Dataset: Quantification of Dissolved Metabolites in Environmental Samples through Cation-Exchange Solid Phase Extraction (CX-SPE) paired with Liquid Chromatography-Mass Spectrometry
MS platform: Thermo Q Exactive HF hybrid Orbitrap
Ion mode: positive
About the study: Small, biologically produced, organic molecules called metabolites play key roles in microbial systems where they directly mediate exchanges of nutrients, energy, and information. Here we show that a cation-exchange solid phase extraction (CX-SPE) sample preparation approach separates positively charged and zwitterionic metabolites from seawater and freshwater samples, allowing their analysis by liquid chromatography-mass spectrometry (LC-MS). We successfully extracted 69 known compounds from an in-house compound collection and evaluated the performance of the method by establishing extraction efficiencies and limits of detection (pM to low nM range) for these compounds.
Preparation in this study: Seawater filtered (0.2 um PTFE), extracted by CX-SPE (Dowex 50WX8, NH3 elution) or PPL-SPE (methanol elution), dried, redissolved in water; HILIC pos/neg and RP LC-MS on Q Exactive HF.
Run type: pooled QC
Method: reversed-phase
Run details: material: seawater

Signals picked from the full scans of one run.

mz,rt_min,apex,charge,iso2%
394.353,10.97,5.6e5,1,-
377.327,10.97,1.2e5,-,-
422.384,10.98,6.4e4,-,-
355.282,10.98,9.9e4,-,-
399.309,10.98,8.1e4,-,-
269.190,10.99,9.3e4,-,-
102.027,10.99,6.3e4,-,-
350.327,10.99,2.8e5,1,-
378.358,10.99,6.4e4,-,-
329.211,11.00,1.1e5,-,-
303.232,11.00,8.7e4,-,-
124.041,11.01,1.0e5,-,-
393.225,11.03,7.0e4,-,-
311.256,11.03,6.7e4,-,-
208.622,11.04,2.2e5,2,-
230.618,11.04,1.3e5,2,-
251.131,11.04,7.9e4,-,-
210.104,11.04,7.0e4,-,-
173.133,11.04,2.8e5,-,-
388.270,11.04,2.3e5,1,-
231.625,11.04,2.3e5,2,-
467.222,11.04,2.1e5,1,-
255.211,11.04,2.0e5,1,-
279.232,11.04,1.6e5,1,-
462.243,11.04,1.2e5,1,-
211.112,11.04,1.0e5,-,-
299.201,11.04,7.5e4,-,-
330.337,11.05,1.5e5,1,-
393.305,11.05,1.1e5,1,-
421.217,11.05,6.8e4,-,-
325.238,11.05,6.7e4,-,-
91.030,11.06,1.1e5,-,-
271.206,11.07,8.4e4,-,-
126.006,11.07,6.1e4,-,-
123.545,11.07,1.4e5,-,-
102.533,11.08,4.3e5,-,-
188.564,11.09,3.2e5,-,-
496.306,11.09,6.5e4,1,-
141.014,11.10,9.4e4,-,-
286.942,11.10,2.0e5,-,-
414.304,11.10,7.7e4,-,-
540.333,11.10,6.5e4,-,-
124.041,11.11,1.1e5,-,-
209.077,11.13,1.2e5,-,-
95.044,11.13,1.7e5,-,-
94.546,11.13,1.1e5,-,-
111.021,11.16,3.7e5,-,-
452.280,11.16,1.7e5,-,-
255.232,11.16,6.3e4,-,-
408.254,11.16,2.8e5,1,-
188.563,11.20,2.7e5,-,-
192.062,11.22,1.4e5,-,-
300.262,11.22,7.1e4,-,-
364.227,11.23,2.1e5,1,-
414.304,11.23,9.1e4,-,-
124.041,11.23,9.0e4,-,-
299.258,11.24,3.2e5,-,-
124.041,11.25,1.0e5,-,-
225.030,11.25,2.3e5,-,-
540.448,11.25,6.2e4,1,-
301.216,11.26,1.6e5,1,-
496.421,11.27,1.4e5,1,-
452.395,11.30,2.5e5,1,-
390.285,11.33,5.7e5,1,-
111.021,11.33,3.3e5,-,-
395.241,11.33,1.5e5,1,-
391.342,11.33,7.7e4,-,-
408.369,11.34,3.0e5,1,-
364.342,11.36,1.7e5,1,-
303.232,11.37,3.3e5,1,-
348.290,11.37,1.2e5,-,-
305.248,11.37,6.3e4,-,-
116.015,11.38,1.2e5,-,-
320.259,11.38,1.0e5,-,-
95.050,11.39,2.0e5,-,-
102.092,11.39,1.6e5,-,-
327.253,11.39,3.0e5,1,-
247.133,11.39,9.2e4,-,-
281.248,11.39,6.2e4,-,-
111.021,11.40,3.3e5,-,-
448.291,11.40,7.0e4,-,-
425.215,11.40,6.9e4,-,-
403.233,11.40,2.0e5,1,-
209.987,11.41,9.7e4,-,-
188.564,11.42,3.2e5,-,-
340.264,11.42,1.9e5,1,-
102.092,11.44,1.5e5,-,-
124.041,11.46,9.2e4,-,-
111.021,11.46,2.8e5,-,-
257.227,11.46,9.4e4,1,-
226.146,11.49,1.8e5,2,-
331.285,11.49,7.8e4,-,-
246.659,11.50,3.0e5,2,-
94.546,11.50,1.3e5,-,-
415.237,11.50,8.0e4,-,-
95.050,11.53,2.1e5,-,-
188.563,11.54,2.8e5,-,-
102.092,11.54,1.7e5,-,-
276.913,11.55,1.5e5,-,-
280.264,11.55,8.7e4,-,-
307.911,11.56,8.2e4,-,-
124.041,11.57,9.4e4,-,-
181.015,11.59,6.5e4,-,-
386.125,11.59,6.1e4,-,-
256.264,11.60,3.7e5,1,-
188.564,11.60,2.7e5,-,-
285.221,11.62,2.8e5,1,-
209.077,11.63,1.1e5,-,-
336.326,11.63,8.1e4,1,-
111.021,11.64,3.4e5,-,-
102.027,11.68,6.8e4,-,-
102.092,11.68,1.7e5,-,-
270.279,11.70,3.8e5,1,-
188.564,11.70,2.9e5,-,-
256.264,11.70,2.8e5,-,-
91.030,11.70,1.2e5,-,-
282.279,11.71,7.5e4,-,-
476.280,11.74,7.0e4,-,-
124.041,11.76,8.6e4,-,-
309.908,11.78,7.7e4,-,-
485.113,11.79,1.6e5,1,-
480.158,11.79,3.5e5,1,20
463.131,11.79,3.1e5,1,19
102.092,11.79,1.5e5,-,-
223.064,11.79,1.1e5,-,-
445.120,11.79,1.1e5,-,-
371.102,11.79,9.2e4,1,-
508.189,11.80,1.0e5,1,-
297.083,11.80,8.2e4,-,-
94.546,11.81,1.3e5,-,-
111.021,11.82,3.5e5,-,-
188.563,11.83,2.9e5,-,-
283.263,11.83,4.0e5,1,-
305.248,11.83,1.5e5,1,-
265.253,11.83,1.1e5,-,-
420.290,11.83,8.6e4,1,-
171.138,11.89,2.3e5,1,-
403.306,11.89,1.9e5,1,-
448.364,11.89,1.6e5,1,-
123.046,11.90,3.2e5,-,-
156.991,11.91,1.0e5,-,-
188.563,11.91,2.9e5,-,-
111.021,11.93,3.3e5,-,-
102.092,11.93,1.6e5,-,-
282.279,11.93,2.8e5,-,-
114.017,11.95,2.7e5,-,-
95.050,11.95,1.7e5,-,-
209.077,11.95,1.1e5,-,-
124.041,11.95,8.6e4,-,-
283.283,11.96,6.3e4,-,-
94.546,11.96,1.1e5,-,-
352.321,11.97,1.5e5,1,-
270.279,11.97,1.1e5,-,-
326.306,11.99,7.8e4,-,-
124.041,11.99,9.3e4,-,-
377.248,12.00,1.8e5,1,-
383.265,12.01,8.1e4,1,-
353.121,12.02,8.8e4,-,-
124.041,12.02,6.8e4,-,-
209.077,12.03,1.1e5,-,-
423.243,12.04,9.0e4,1,-
111.021,12.06,3.4e5,-,-
188.564,12.07,2.7e5,-,-
209.077,12.07,1.0e5,-,-
124.041,12.07,8.1e4,-,-
406.217,12.07,5.0e5,1,6
451.275,12.07,1.8e5,1,-
102.092,12.08,1.5e5,-,-
95.050,12.09,1.9e5,-,-
240.162,12.11,3.0e5,-,-
356.316,12.11,9.0e4,1,-
102.027,12.11,6.9e4,-,-
367.246,12.11,6.4e4,-,-
260.675,12.12,3.6e5,2,-
359.316,12.12,1.3e5,1,-
443.269,12.12,9.2e4,1,-
310.311,12.12,8.1e4,-,-
188.564,12.12,2.7e5,-,-
240.663,12.12,8.9e4,-,-
111.021,12.15,3.6e5,-,-
479.096,12.15,1.4e5,-,-
110.521,12.15,9.7e4,-,-
102.092,12.18,1.5e5,-,-
211.985,12.18,6.5e4,-,-
308.295,12.19,1.0e5,-,-
209.077,12.19,8.7e4,-,-
102.092,12.20,1.5e5,-,-
354.337,12.20,1.2e5,1,-
124.041,12.21,8.2e4,-,-
377.229,12.23,6.3e4,-,-
384.326,12.24,7.7e4,1,-
111.021,12.25,4.0e5,-,-
181.015,12.25,6.8e4,-,-
271.275,12.26,3.5e5,1,-
451.275,12.26,5.1e5,1,-
427.369,12.26,1.4e5,1,-
91.030,12.26,1.4e5,-,-
263.612,12.26,9.0e4,2,-
423.244,12.26,9.0e4,1,-
428.199,12.26,6.4e4,-,-
102.092,12.27,1.6e5,-,-
479.096,12.29,2.0e5,1,13
94.546,12.31,1.2e5,-,-
188.564,12.31,2.5e5,-,-
124.041,12.33,7.7e4,-,-
209.077,12.35,9.8e4,-,-
130.522,12.37,6.9e4,-,-
125.046,12.37,6.2e4,-,-
310.311,12.38,4.4e5,1,-
102.092,12.39,1.5e5,-,-
188.564,12.40,2.6e5,-,-
95.050,12.41,1.5e5,-,-
111.021,12.42,3.3e5,-,-
124.041,12.43,7.7e4,-,-
102.092,12.44,1.6e5,-,-
111.021,12.49,4.2e5,-,-
95.050,12.49,1.4e5,-,-
91.030,12.50,1.2e5,-,-
462.343,12.50,8.7e4,-,-
102.092,12.50,1.4e5,-,-
181.014,12.50,7.7e4,-,-
109.522,12.51,1.1e5,-,-
334.311,12.51,7.4e4,-,-
94.546,12.52,1.2e5,-,-
554.177,12.52,3.7e5,1,25
371.102,12.52,1.1e5,-,-
124.041,12.52,7.1e4,-,-
102.092,12.55,1.5e5,-,-
114.559,12.56,9.1e4,-,-
91.030,12.57,1.3e5,-,-
226.180,12.59,2.1e5,1,-
431.385,12.59,1.2e5,1,-
405.279,12.59,1.1e5,1,-
124.041,12.59,7.5e4,-,-
209.154,12.59,7.4e4,-,-
408.309,12.59,6.4e4,-,-
411.297,12.60,6.5e4,1,-
196.017,12.60,3.5e5,-,-
298.311,12.61,1.1e5,1,-
94.546,12.61,1.1e5,-,-
384.326,12.62,4.3e5,1,-
508.421,12.65,1.2e5,1,-
124.041,12.65,9.1e4,-,-
200.008,12.67,2.6e5,-,-
181.015,12.67,7.5e4,-,-
324.326,12.67,7.3e4,-,-
297.279,12.67,6.3e4,-,-
110.519,12.69,7.0e4,-,-
395.277,12.70,3.3e5,1,-
390.322,12.70,8.7e4,1,-
102.092,12.70,1.4e5,-,-
283.263,12.70,7.0e4,-,-
244.191,12.71,2.8e5,1,-
226.180,12.71,2.8e5,1,-
431.385,12.71,1.7e5,1,-
209.154,12.71,1.3e5,-,-
408.309,12.71,1.0e5,1,-
464.395,12.72,1.9e5,1,-
384.348,12.72,1.1e5,-,-
198.185,12.72,6.6e4,-,-
109.023,12.73,2.4e5,-,-
339.345,12.73,1.8e5,-,-
102.092,12.73,1.6e5,-,-
188.564,12.75,2.9e5,-,-
95.050,12.75,1.4e5,-,-
410.363,12.75,9.1e4,-,-
167.549,12.75,8.4e4,-,-
209.077,12.76,1.1e5,-,-
102.041,12.76,6.7e4,-,-
326.378,12.76,8.4e4,-,-
181.015,12.76,8.2e4,-,-
336.326,12.77,5.3e5,1,-
184.037,12.77,6.4e4,-,-
91.030,12.78,1.3e5,-,-
420.369,12.79,2.1e5,1,-
95.050,12.79,1.4e5,-,-
534.437,12.80,7.7e4,-,-
124.544,12.81,5.1e5,-,-
324.326,12.82,7.2e4,-,-
123.041,12.83,5.8e5,-,-
123.551,12.83,1.1e5,-,-
188.564,12.84,2.5e5,-,-
490.411,12.86,1.5e5,1,-
156.991,12.86,1.3e5,-,-
378.222,12.87,1.0e5,1,-
386.342,12.88,3.1e5,1,-
326.378,12.88,1.6e5,-,-
102.092,12.88,1.6e5,-,-
371.316,12.92,9.5e4,-,-
421.293,12.93,2.0e5,1,-
416.338,12.93,9.7e4,1,-
399.311,12.93,6.2e4,-,-
446.385,12.94,1.3e5,1,-
181.015,12.97,9.0e4,-,-
124.041,13.00,7.1e4,-,-
326.840,13.01,6.6e4,-,-
510.280,13.05,2.7e5,1,-
555.338,13.06,1.1e5,1,-
527.306,13.06,6.9e4,1,-
102.092,13.07,1.6e5,-,-
237.661,13.07,1.1e5,-,-
181.014,13.07,9.0e4,-,-
229.675,13.07,5.7e5,2,-
143.060,13.07,2.7e5,-,-
94.546,13.07,1.3e5,-,-
321.315,13.08,4.3e5,1,-
463.321,13.08,1.0e5,1,-
111.541,13.08,2.6e5,-,-
188.564,13.08,2.3e5,-,-
422.295,13.08,2.0e5,1,-
383.400,13.08,1.8e5,1,-
181.048,13.08,1.6e5,-,-
360.324,13.08,8.9e4,-,-
282.279,13.08,6.6e4,-,-
222.548,13.08,6.5e4,-,-
242.199,13.08,6.4e4,-,-
465.269,13.08,6.3e4,-,-
122.060,13.09,2.2e5,-,-
212.032,13.09,7.9e4,-,-
436.343,13.09,1.5e5,1,-
413.266,13.09,1.4e5,1,-
111.021,13.10,4.9e5,-,-
392.238,13.11,2.2e5,1,-
224.012,13.11,9.8e4,-,-
124.041,13.12,7.3e4,-,-
91.030,13.13,1.4e5,-,-
628.195,13.14,3.3e5,1,31
181.014,13.18,8.2e4,-,-
205.017,13.20,1.5e5,-,-
423.309,13.21,1.5e5,1,-
181.015,13.21,9.2e4,-,-
352.358,13.21,8.8e4,-,-
492.427,13.21,7.2e4,-,-
138.995,13.22,1.3e5,-,-
111.021,13.22,4.7e5,-,-
124.041,13.25,7.0e4,-,-
130.533,13.26,1.6e5,-,-
188.564,13.27,2.4e5,-,-
111.021,13.28,4.5e5,-,-
448.400,13.31,6.9e4,-,-
91.030,13.32,1.3e5,-,-
288.039,13.33,6.4e4,-,-
91.030,13.34,1.4e5,-,-
181.014,13.37,1.0e5,-,-
124.041,13.39,6.4e4,-,-
111.021,13.40,5.1e5,-,-
136.076,13.40,6.4e4,-,-
110.522,13.42,3.4e5,-,-
188.564,13.43,2.1e5,-,-
193.974,13.45,6.6e4,-,-
188.564,13.46,2.0e5,-,-
340.358,13.49,6.0e5,1,-
124.041,13.50,6.5e4,-,-
419.316,13.50,7.0e4,-,-
95.050,13.51,1.1e5,-,-
181.014,13.51,9.3e4,-,-
188.564,13.51,1.9e5,-,-
181.015,13.54,9.0e4,-,-
91.030,13.58,1.5e5,-,-
188.564,13.58,2.0e5,-,-
91.030,13.66,1.3e5,-,-
181.015,13.66,9.6e4,-,-
702.214,13.66,2.3e5,1,41
216.097,13.67,1.1e5,-,-
188.564,13.69,2.3e5,-,-
95.050,13.69,1.2e5,-,-
181.014,13.70,8.7e4,-,-
111.021,13.71,5.4e5,-,-
91.030,13.71,1.2e5,-,-
188.564,13.71,2.2e5,-,-
209.077,13.72,1.0e5,-,-
368.154,13.73,1.1e5,-,-
181.014,13.79,9.8e4,-,-
188.563,13.81,1.8e5,-,-
188.564,13.84,2.0e5,-,-
91.030,13.85,1.4e5,-,-
91.030,13.87,1.3e5,-,-
553.390,13.87,1.1e5,1,-
95.050,13.87,1.1e5,-,-
181.014,13.88,9.9e4,-,-
576.466,13.88,7.1e4,1,-
91.030,13.92,1.3e5,-,-
181.014,13.93,1.0e5,-,-
94.546,13.94,1.0e5,-,-
368.389,13.97,1.1e5,1,-
181.014,13.98,1.0e5,-,-
141.983,13.98,7.6e4,-,-
181.014,14.00,9.7e4,-,-
91.030,14.02,1.4e5,-,-
670.468,14.03,6.1e4,1,-
188.564,14.04,1.6e5,-,-
181.015,14.04,9.7e4,-,-
181.014,14.06,1.1e5,-,-
91.030,14.07,1.4e5,-,-
188.564,14.09,1.5e5,-,-
112.018,14.09,2.2e5,-,-
776.233,14.12,1.7e5,1,56
91.030,14.12,1.3e5,-,-
484.473,14.12,1.2e5,1,-
111.021,14.14,5.9e5,-,-
